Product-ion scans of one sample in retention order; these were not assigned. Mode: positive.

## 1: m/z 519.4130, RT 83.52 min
strong (>30%): 92.015 126.124 144.849 172.013 195.099 207.965 215.748 239.126 242.199 254.788 282.745 350.340 383.089 429.224 434.790 488.502

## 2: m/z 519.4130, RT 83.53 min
strong (>30%): 459.217 461.339 501.491
medium (5-30%): 311.358 313.035 329.285 385.370 403.287 417.404 431.509 433.079 434.248 435.239 436.940 443.267 445.308 457.499 460.236 462.303 475.288 477.285 483.519 487.320 502.455 510.694
weak (<5%): 269.047 281.277 317.314 339.167 346.916 357.187 405.431 437.779 450.800 463.541 474.515

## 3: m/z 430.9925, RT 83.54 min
strong (>30%): 98.984 104.992 311.294
medium (5-30%): 208.953 210.950 312.298 316.925 343.014
weak (<5%): 115.136 174.038 257.162 273.251 318.265 386.316 415.897 426.386

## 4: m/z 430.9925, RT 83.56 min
strong (>30%): 311.285 318.904 320.890 349.029 371.171 413.314
medium (5-30%): 104.980 208.948 210.921 237.092 268.084 269.121 283.189 312.335 317.183 342.187 343.114 346.015 347.212 357.154 372.253 373.227 387.445 389.231 395.296 412.387 414.238
weak (<5%): 153.128 245.173 247.064 259.054 323.326 325.048 367.180 375.272 399.851

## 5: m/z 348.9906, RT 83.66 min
strong (>30%): 331.255
medium (5-30%): 123.032 137.043 163.167 178.036 183.105 187.005 193.184 207.161 211.127 221.141 231.284 233.199 235.103 249.168 261.218 264.082 266.965 285.222 289.164 291.165 293.128 304.232 305.190 306.212 313.322 321.278 330.219
weak (<5%): 191.180 203.137 209.200 251.235 252.225 273.220 277.133 288.036

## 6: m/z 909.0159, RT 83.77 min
strong (>30%): 849.152 849.803 850.966 891.876
medium (5-30%): 283.256 430.171 431.173 487.536 523.608 599.655 606.758 607.841 625.665 626.563 627.634 635.815 649.771 653.726 663.830 681.670 695.634 769.265 821.758 823.849 824.761 827.117 827.802 835.723 851.888 863.913 866.147 872.868 873.641 879.240 890.905 892.969

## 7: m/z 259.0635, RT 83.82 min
strong (>30%): 156.947 176.912 199.119 217.055 241.158
medium (5-30%): 159.063 185.191 198.175 201.222 208.265 213.154 215.139 223.153 230.104 240.137 242.143
weak (<5%): 89.985 95.096 105.059 111.079 114.021 123.093 138.027 140.974 147.105 149.061 156.059 174.051 175.108 182.962 196.067 197.116 200.121 216.112 222.207 224.181

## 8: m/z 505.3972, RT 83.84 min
strong (>30%): 445.358 487.483
medium (5-30%): 416.717 417.465 420.157 423.133 424.103 431.480 443.505 446.332 447.374 448.495 459.524 461.416 463.373 469.405 488.447 496.755 497.578
weak (<5%): 181.070 205.161 253.189 301.286 313.315 323.192 343.263 349.329 367.176 379.341 389.250 421.163 427.729 428.508 429.296 442.271 471.541

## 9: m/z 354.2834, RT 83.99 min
strong (>30%): 102.987 175.069
medium (5-30%): 294.286 336.205 337.267
weak (<5%): 179.051 182.099 183.022 193.152 222.091 234.057 240.164 241.084 266.170 267.070 269.044 270.015 271.983 272.952 280.144 295.100 296.159 297.107 312.333 318.378 319.309 346.170

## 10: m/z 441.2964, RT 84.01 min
strong (>30%): 359.066 381.155 383.233 423.243
medium (5-30%): 177.086 185.113 195.079 250.953 259.040 267.167 269.136 283.343 293.249 295.191 301.230 309.257 311.206 315.195 323.345 325.132 327.301 335.168 353.197 355.320 356.244 357.225 367.218 382.067 384.143 397.181 398.144 399.234 405.230 406.124 424.346 432.900

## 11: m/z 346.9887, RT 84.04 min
strong (>30%): 265.009 287.049 329.314
medium (5-30%): 151.066 163.187 186.993 205.101 209.132 219.203 231.240 246.201 259.206 262.248 263.259 273.184 275.226 283.217 285.308 288.272 289.158 291.129 301.311 302.287 303.366 304.164 305.175 317.270 319.281 330.294
weak (<5%): 111.088 179.117 220.118 229.117 237.192 305.908 336.030

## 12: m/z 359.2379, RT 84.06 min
strong (>30%): 271.144 341.308
medium (5-30%): 106.996 174.978 175.890 179.017 186.210 205.121 211.131 213.155 233.091 274.054 275.008 285.224 287.192 299.110 300.132 301.247 302.061 303.105 313.328 315.106 317.027 320.821 323.371 324.295 331.138 342.194
weak (<5%): 107.885 152.179 181.088 227.141 272.937 281.345 316.010 318.046

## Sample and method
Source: Homo sapiens
Mass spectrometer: LTQ Orbitrap Velos
Preparation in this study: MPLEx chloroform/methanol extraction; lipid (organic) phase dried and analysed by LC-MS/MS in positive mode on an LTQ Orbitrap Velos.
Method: lipidomics, positive mode
Material: Calu-3 2B4 cells
Time: 3 hours
Treatment: MERS-CoV delta16 mutant infection
Dataset: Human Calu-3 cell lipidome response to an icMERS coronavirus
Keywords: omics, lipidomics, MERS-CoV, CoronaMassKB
